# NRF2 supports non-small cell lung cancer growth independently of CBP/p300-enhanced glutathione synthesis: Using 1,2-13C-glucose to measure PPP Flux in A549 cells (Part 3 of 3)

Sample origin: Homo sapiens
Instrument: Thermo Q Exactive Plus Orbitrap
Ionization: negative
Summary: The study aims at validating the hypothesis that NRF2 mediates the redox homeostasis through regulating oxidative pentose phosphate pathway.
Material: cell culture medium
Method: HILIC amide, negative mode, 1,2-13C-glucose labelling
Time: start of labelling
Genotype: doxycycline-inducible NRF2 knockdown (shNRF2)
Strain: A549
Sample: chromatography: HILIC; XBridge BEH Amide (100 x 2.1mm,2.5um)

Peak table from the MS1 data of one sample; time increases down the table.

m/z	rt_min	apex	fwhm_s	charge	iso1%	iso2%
419.089	4.48	2.3e5	10	-	-	-
343.046	4.48	1.4e5	7	-	-	-
242.705	4.48	2.6e5	5	3	36	-
371.058	4.49	2.7e5	15	-	-	-
410.083	4.49	2.6e5	14	-	-	-
141.070	4.49	2.2e5	5	-	-	-
248.986	4.49	1.5e5	7	-	-	-
256.236	4.49	1.4e5	34	-	-	-
557.091	4.49	1.1e5	7	-	-	-
167.877	4.49	3.1e5	57	-	-	-
125.899	4.49	2.4e5	2	-	-	-
376.406	4.50	1.7e5	4	3	50	-
169.877	4.50	2.6e5	67	-	-	-
115.075	4.51	1.7e5	47	-	-	-
125.899	4.51	2.7e5	2	-	-	-
310.036	4.51	2.4e5	20	-	-	-
180.006	4.51	1.3e5	3	-	-	-
364.046	4.52	3.6e5	7	-	-	-
416.413	4.52	1.7e5	3	3	63	-
361.020	4.52	1.7e5	3	-	-	-
418.077	4.52	1.1e5	10	-	-	-
371.393	4.53	2.1e5	6	-	-	-
356.550	4.53	1.8e5	10	-	-	-
410.585	4.54	1.4e5	4	-	-	-
364.549	4.54	1.2e5	8	-	-	-
125.899	4.55	2.6e5	2	-	-	-
143.020	4.55	2.4e5	2	-	-	-
127.000	4.55	7.0e5	13	-	-	-
137.035	4.55	1.2e5	10	-	-	-
248.963	4.55	1.2e5	9	-	-	-
376.406	4.56	1.6e5	3	-	-	-
218.999	4.56	1.2e5	9	-	-	-
72.992	4.57	1.6e5	63	-	-	-
125.042	4.57	7.3e5	9	1	6	-
125.899	4.57	2.9e5	2	-	-	-
372.068	4.57	2.1e5	5	-	-	-
362.399	4.57	2.0e5	6	-	-	-
381.734	4.57	1.2e5	6	3	95	-
116.933	4.58	4.4e5	11	-	-	-
178.972	4.59	2.7e5	20	-	-	-
130.991	4.59	2.3e5	12	-	-	-
129.091	4.59	1.8e5	36	-	-	-
248.846	4.59	1.1e5	9	-	-	-
407.416	4.60	1.2e5	5	-	-	-
407.082	4.61	1.2e5	5	-	-	-
94.979	4.62	1.0e6	22	-	-	-
284.268	4.62	1.2e5	28	-	-	-
384.396	4.63	1.5e5	7	-	-	-
376.734	4.63	7.2e5	9	1	12	-
376.547	4.63	4.1e5	8	2	26	-
228.370	4.63	3.2e5	8	-	-	-
565.605	4.63	2.9e5	8	-	-	-
103.002	4.63	1.5e5	29	-	-	-
295.019	4.63	1.3e5	7	3	54	-
141.010	4.63	1.2e5	6	-	-	-
276.941	4.63	1.2e5	25	-	-	-
117.927	4.63	1.0e6	13	-	-	-
125.042	4.63	5.9e5	11	-	-	-
311.020	4.63	3.9e5	23	-	-	-
125.899	4.63	2.7e5	3	-	-	-
141.070	4.63	1.2e5	5	-	-	-
249.100	4.63	1.2e5	4	-	-	-
384.061	4.64	2.4e5	8	-	-	-
166.022	4.64	2.4e5	78	-	-	-
250.361	4.64	6.6e5	7	3	44	-
237.030	4.64	4.5e5	7	3	49	-
184.380	4.64	1.4e5	6	-	-	-
277.075	4.64	1.4e5	3	-	-	-
376.045	4.65	8.6e5	7	-	-	-
343.059	4.65	2.3e5	3	2	43	-
228.705	4.65	1.9e5	6	-	-	-
321.064	4.65	1.7e5	8	-	-	-
244.357	4.65	1.7e5	7	-	-	-
378.564	4.65	1.1e5	5	-	-	-
566.107	4.65	1.8e5	6	-	-	-
137.026	4.65	1.1e5	2	-	-	-
125.899	4.66	2.9e5	3	-	-	-
384.730	4.66	1.3e5	1	-	-	-
377.403	4.66	2.0e5	5	-	-	-
269.026	4.66	1.6e5	2	-	-	-
146.965	4.68	1.1e6	19	-	-	-
377.069	4.68	5.1e5	7	-	-	-
196.903	4.68	2.7e5	54	-	-	-
78.958	4.68	6.1e5	44	-	-	-
274.881	4.68	1.3e5	48	-	-	-
141.070	4.69	1.1e5	3	-	-	-
125.899	4.69	3.4e5	5	-	-	-
382.068	4.69	1.2e5	1	-	-	-
115.920	4.70	1.4e5	23	-	-	-
209.040	4.70	1.2e5	10	-	-	-
272.883	4.71	1.2e6	60	-	-	-
116.933	4.71	4.3e5	5	-	-	-
372.559	4.71	2.1e5	7	-	-	-
99.924	4.71	1.6e5	40	-	-	-
314.930	4.71	3.1e5	74	-	-	-
373.062	4.72	1.6e5	2	-	-	-
213.707	4.72	1.1e5	7	-	-	-
65.013	4.73	1.7e6	5	-	-	-
248.846	4.74	1.1e5	11	-	-	-
325.184	4.74	1.2e5	57	-	-	-
116.933	4.75	4.6e5	9	-	-	-
174.946	4.75	4.5e5	73	-	-	-
125.899	4.75	2.8e5	5	-	-	-
117.927	4.76	1.2e6	8	-	-	-
378.814	4.76	1.1e5	2	-	-	-
121.028	4.78	6.1e5	57	-	-	-
254.959	4.78	2.1e5	43	-	-	-
120.021	4.78	7.2e5	2	-	-	-
382.401	4.78	1.2e5	6	-	-	-
195.905	4.79	1.1e6	61	-	-	-
288.040	4.79	2.3e5	3	2	61	-
273.883	4.79	2.8e5	56	-	-	-
156.943	4.79	1.1e5	13	-	-	-
203.022	4.79	1.4e5	35	-	-	-
132.867	4.79	1.4e5	54	-	-	-
382.066	4.80	1.2e5	5	-	-	-
376.390	4.80	1.1e5	3	-	-	-
384.389	4.81	4.9e5	10	-	-	-
125.899	4.81	2.6e5	2	-	-	-
128.034	4.81	1.1e5	13	-	-	-
385.058	4.82	1.8e5	3	-	-	-
60.031	4.82	1.7e5	6	-	-	-
236.953	4.82	9.5e5	83	-	-	-
362.733	4.82	1.6e5	1	-	-	-
196.910	4.82	1.3e5	5	-	-	-
227.165	4.82	1.1e5	6	-	-	-
377.062	4.82	1.6e6	18	3	71	-
115.039	4.82	5.4e5	107	-	-	-
288.291	4.82	2.6e5	2	-	-	-
120.021	4.83	6.8e5	9	-	-	-
384.724	4.83	3.1e5	13	-	-	-
566.096	4.83	2.8e5	15	-	-	-
382.820	4.84	1.2e5	11	-	-	-
142.016	4.85	6.4e5	7	-	-	-
282.545	4.85	3.7e5	9	-	-	-
125.899	4.86	2.9e5	6	-	-	-
567.100	4.86	1.2e5	6	-	-	-
114.933	4.86	5.7e5	81	-	-	-
377.731	4.87	4.3e5	13	-	-	-
566.598	4.87	2.0e5	10	-	-	-
192.911	4.90	3.8e5	59	-	-	-
133.013	4.90	2.3e5	49	-	-	-
350.861	4.90	2.5e5	41	-	-	-
118.926	4.90	3.3e5	75	-	-	-
282.796	4.90	2.6e5	5	-	-	-
391.717	4.90	1.1e5	3	-	-	-
94.979	4.91	1.1e6	33	-	-	-
378.065	4.91	2.0e5	1	1	28	-
95.951	4.91	4.6e5	45	-	-	-
142.016	4.91	4.5e5	10	-	-	-
283.046	4.91	1.5e5	3	-	-	-
510.763	4.92	1.3e5	9	-	-	-
129.018	4.96	1.2e5	10	-	-	-
337.906	4.96	3.9e5	90	-	-	-
116.933	4.98	5.0e5	10	-	-	-
339.904	4.98	1.7e5	65	-	-	-
123.901	5.00	8.4e5	56	-	-	-
65.013	5.00	1.6e6	2	-	-	-
248.987	5.01	1.2e5	7	-	-	-
232.924	5.01	7.1e5	84	-	-	-
117.927	5.02	1.2e6	7	-	-	-
125.899	5.02	3.2e5	9	-	-	-
61.971	5.03	2.6e5	3	-	-	-
310.902	5.03	2.4e5	59	-	-	-
117.928	5.04	1.1e6	1	-	-	-
388.813	5.04	1.1e5	13	-	-	-
217.011	5.05	1.3e5	2	-	-	-
210.931	5.06	9.9e5	7	-	-	-
134.894	5.06	8.8e5	1	-	-	-
173.003	5.06	5.7e5	1	-	-	-
286.912	5.06	4.9e5	4	-	-	-
250.981	5.06	3.3e5	41	-	-	-
130.956	5.06	2.6e5	1	-	-	-
175.000	5.06	2.5e5	1	-	-	-
220.970	5.06	2.4e5	3	-	-	-
209.934	5.06	2.4e5	3	-	-	-
288.909	5.06	2.4e5	5	-	-	-
136.891	5.06	2.3e5	1	-	-	-
303.013	5.06	2.1e5	4	-	-	-
252.978	5.06	1.5e5	12	-	-	-
222.968	5.06	1.2e5	3	-	-	-
65.013	5.07	1.6e6	14	-	-	-
116.933	5.07	4.8e5	8	-	-	-
383.066	5.07	3.1e5	6	-	-	-
311.169	5.09	1.7e5	64	-	-	-
125.899	5.09	3.0e5	3	-	-	-
388.562	5.11	1.3e5	4	-	-	-
125.899	5.13	3.0e5	2	-	-	-
217.011	5.13	1.3e5	2	-	-	-
140.985	5.15	2.0e5	45	-	-	-
306.251	5.15	1.0e5	2	-	-	-
125.899	5.15	2.9e5	3	-	-	-
511.425	5.17	2.0e5	2	-	-	-
248.987	5.17	1.1e5	8	-	-	-
355.978	5.18	2.5e5	43	1	14	-
125.899	5.18	2.4e5	2	-	-	-
391.908	5.18	2.3e5	54	-	-	-
233.924	5.19	1.3e5	19	-	-	-
120.021	5.20	2.2e5	7	-	-	-
117.927	5.24	1.1e6	6	-	-	-
125.899	5.24	2.9e5	3	-	-	-
217.011	5.24	1.7e5	3	-	-	-
511.091	5.24	1.5e5	2	-	-	-
94.979	5.28	1.1e6	7	-	-	-
383.317	5.28	3.1e5	3	-	-	-
125.899	5.29	3.2e5	3	-	-	-
388.812	5.29	1.1e5	2	-	-	-
112.984	5.29	1.6e5	54	-	-	-
315.928	5.30	1.7e5	58	-	-	-
125.899	5.31	2.9e5	8	-	-	-
328.070	5.31	1.2e5	42	-	-	-
383.568	5.33	1.9e5	2	-	-	-
76.969	5.33	1.3e5	57	-	-	-
112.954	5.33	4.2e5	76	-	-	-
116.933	5.34	5.1e5	11	-	-	-
217.011	5.35	1.4e5	6	-	-	-
123.901	5.36	7.9e5	4	-	-	-
120.021	5.36	2.1e5	5	-	-	-
292.891	5.36	1.6e5	52	1	19	-
200.023	5.36	1.2e5	35	-	-	-
313.931	5.38	1.2e6	78	-	-	-
282.795	5.38	1.9e5	1	-	-	-
95.951	5.39	4.6e5	34	-	-	-
117.927	5.39	1.0e6	1	-	-	-
224.877	5.39	1.2e5	28	-	-	-
95.979	5.39	1.1e5	6	-	-	-
279.000	5.39	1.0e5	11	-	-	-
295.920	5.40	1.4e5	31	-	-	-
327.087	5.40	1.3e5	38	-	-	-
65.013	5.41	1.4e6	15	-	-	-
278.000	5.42	9.7e5	80	-	-	-
116.933	5.42	5.6e5	11	-	-	-
120.020	5.44	1.7e5	3	-	-	-
136.990	5.46	4.6e5	64	-	-	-
369.097	5.46	1.5e5	55	-	-	-
217.011	5.47	1.3e5	3	-	-	-
125.899	5.47	2.5e5	3	-	-	-
383.568	5.47	1.3e5	3	-	-	-
388.562	5.48	1.2e5	3	-	-	-
61.971	5.48	2.3e5	3	-	-	-
61.972	5.50	2.2e5	3	-	-	-
120.020	5.50	1.6e5	2	-	-	-
61.019	5.50	1.7e5	3	-	-	-
142.016	5.51	2.0e5	9	-	-	-
377.731	5.51	1.7e5	2	-	-	-
62.003	5.52	2.7e5	5	-	-	-
120.021	5.52	1.5e5	4	-	-	-
117.927	5.53	9.2e5	6	-	-	-
65.013	5.54	1.3e6	5	-	-	-
123.901	5.54	8.8e5	10	-	-	-
116.933	5.55	4.4e5	6	-	-	-
125.899	5.55	3.1e5	10	-	-	-
136.990	5.55	4.6e5	12	-	-	-
94.979	5.56	1.1e6	8	-	-	-
78.958	5.58	3.0e5	78	-	-	-
117.928	5.59	8.5e5	1	-	-	-
120.020	5.61	1.1e5	2	-	-	-
65.013	5.63	1.1e6	14	-	-	-
116.933	5.64	4.7e5	2	-	-	-
154.994	5.65	1.2e5	92	-	-	-
61.020	5.65	1.7e5	1	-	-	-
116.933	5.66	4.6e5	4	-	-	-
120.021	5.66	1.4e5	3	-	-	-
237.951	5.67	1.9e5	72	-	-	-
125.899	5.67	2.9e5	6	-	-	-
61.019	5.67	1.5e5	2	-	-	-
76.969	5.67	1.0e5	16	-	-	-
62.984	5.69	1.0e5	49	-	-	-
354.086	5.72	1.1e5	11	-	-	-
116.933	5.74	4.3e5	2	-	-	-
123.901	5.75	7.7e5	6	-	-	-
125.899	5.76	2.9e5	4	-	-	-
217.011	5.77	1.4e5	13	-	-	-
157.050	5.80	1.5e5	83	-	-	-
398.124	5.81	4.0e5	56	-	-	-
62.003	5.81	2.2e5	3	-	-	-
116.933	5.82	4.4e5	10	-	-	-
123.901	5.83	7.8e5	5	-	-	-
61.020	5.83	1.3e5	1	-	-	-
65.013	5.85	1.0e6	4	-	-	-
61.019	5.85	1.6e5	4	-	-	-
123.901	5.88	8.2e5	2	-	-	-
106.040	5.88	2.4e5	1	-	-	-
469.161	5.88	1.1e5	19	-	-	-
425.124	5.89	2.6e5	56	-	-	-
267.054	5.89	1.2e5	9	-	-	-
123.901	5.89	8.7e5	2	-	-	-
159.938	5.92	1.2e5	6	-	-	-
224.989	5.93	3.4e5	14	-	-	-
173.104	5.94	1.8e5	20	-	-	-
61.019	5.94	1.6e5	3	-	-	-
62.003	5.95	1.5e5	2	-	-	-
123.901	5.96	8.8e5	3	-	-	-
116.933	5.97	4.2e5	6	-	-	-
125.899	5.97	3.1e5	14	-	-	-
61.019	5.97	1.4e5	1	-	-	-
61.019	6.03	1.7e5	5	-	-	-
217.011	6.03	1.4e5	16	-	-	-
125.899	6.05	2.4e5	2	-	-	-
94.979	6.07	1.1e6	12	-	-	-
146.907	6.07	1.1e5	17	-	-	-
112.954	6.08	3.5e5	33	-	-	-
116.933	6.08	4.7e5	7	-	-	-
383.066	6.08	1.4e5	4	-	-	-
224.877	6.08	1.2e5	24	-	-	-
456.996	6.08	1.1e5	21	-	-	-
125.899	6.08	2.4e5	4	-	-	-
377.062	6.08	2.4e5	10	-	-	-
117.927	6.09	9.1e5	9	-	-	-
219.007	6.10	1.7e5	78	-	-	-
61.971	6.11	2.5e5	3	-	-	-
94.979	6.11	1.0e6	2	-	-	-
95.951	6.11	3.9e5	33	-	-	-
60.019	6.13	2.2e5	4	-	-	-
120.021	6.13	1.1e5	3	-	-	-
60.031	6.14	1.5e5	5	-	-	-
125.899	6.15	2.4e5	4	-	-	-
106.040	6.17	1.3e5	2	-	-	-
76.969	6.17	1.1e5	21	-	-	-
116.933	6.18	4.3e5	5	-	-	-
125.899	6.19	2.9e5	2	-	-	-
142.016	6.19	1.1e5	4	-	-	-
377.396	6.20	1.7e5	16	-	-	-
94.979	6.20	1.2e6	16	-	-	-
365.054	6.24	2.3e5	30	-	-	-
383.317	6.24	1.3e5	11	-	-	-
96.968	6.24	1.7e6	7	-	-	-
136.990	6.24	4.8e5	38	-	-	-
125.899	6.25	2.5e5	4	-	-	-
114.935	6.26	1.0e6	132	-	-	-
374.992	6.26	3.5e5	122	-	-	-
116.933	6.27	4.7e5	7	-	-	-
125.899	6.27	2.2e5	1	-	-	-
164.011	6.28	2.6e5	51	1	15	-
125.899	6.29	2.0e5	3	-	-	-
76.969	6.32	1.1e5	13	-	-	-
383.066	6.32	1.3e5	2	-	-	-
117.927	6.33	1.0e6	4	-	-	-
96.968	6.33	1.6e6	3	-	-	-
243.033	6.34	1.4e5	6	-	-	-
142.016	6.35	1.2e5	8	-	-	-
125.899	6.36	2.3e5	3	-	-	-
125.899	6.37	2.1e5	4	-	-	-
116.933	6.38	4.4e5	3	-	-	-
60.001	6.39	1.5e5	7	-	-	-
96.968	6.39	1.6e6	4	-	-	-
117.927	6.39	9.3e5	2	-	-	-
94.979	6.41	1.2e6	2	-	-	-
118.926	6.42	2.9e5	43	-	-	-
155.946	6.43	1.4e5	32	-	-	-
96.968	6.43	1.6e6	8	-	-	-
125.899	6.43	2.5e5	2	-	-	-
116.933	6.44	4.1e5	7	-	-	-
117.927	6.46	9.8e5	4	-	-	-
135.944	6.48	8.0e5	30	-	-	-
217.011	6.48	1.6e5	27	-	-	-
125.899	6.49	2.2e5	3	-	-	-
383.317	6.49	1.2e5	2	-	-	-
117.927	6.52	9.5e5	1	-	-	-
125.899	6.53	2.0e5	2	-	-	-
116.933	6.54	4.2e5	15	-	-	-
155.005	6.54	2.1e5	2	-	-	-
125.899	6.55	2.1e5	2	-	-	-
125.899	6.57	2.0e5	2	-	-	-
117.927	6.58	9.7e5	3	-	-	-
114.935	6.61	8.0e5	32	-	-	-
125.899	6.61	1.9e5	3	-	-	-
61.019	6.61	1.6e5	6	-	-	-
243.033	6.61	1.4e5	3	3	67	-
125.899	6.64	1.9e5	2	-	-	-
117.927	6.66	1.0e6	5	-	-	-
123.901	6.66	5.5e5	4	-	-	-
125.899	6.68	1.8e5	2	-	-	-
154.938	6.68	1.1e5	4	-	-	-
96.968	6.69	1.3e6	1	-	-	-
94.979	6.69	1.2e6	4	-	-	-
117.927	6.69	1.0e6	2	-	-	-
76.969	6.69	1.2e5	13	-	-	-
125.899	6.70	1.6e5	3	-	-	-
217.011	6.70	1.1e5	2	-	-	-
96.968	6.72	1.3e6	2	-	-	-
117.927	6.72	1.0e6	2	-	-	-
125.899	6.73	2.3e5	3	-	-	-
96.968	6.74	1.2e6	1	-	-	-
60.019	6.74	2.3e5	3	-	-	-
60.031	6.74	1.5e5	8	-	-	-
61.019	6.76	1.6e5	1	-	-	-
96.968	6.80	1.2e6	2	-	-	-
125.899	6.80	1.8e5	2	-	-	-
94.979	6.80	1.1e6	5	-	-	-
76.969	6.80	1.3e5	7	-	-	-
154.938	6.81	1.0e5	7	-	-	-
116.933	6.82	3.6e5	3	-	-	-
142.019	6.82	2.9e5	3	-	-	-
96.968	6.82	1.2e6	2	-	-	-
217.011	6.82	1.4e5	2	-	-	-
125.899	6.83	1.9e5	3	-	-	-
60.019	6.84	2.3e5	2	-	-	-
60.031	6.87	1.5e5	7	-	-	-
155.063	6.87	1.1e5	6	-	-	-
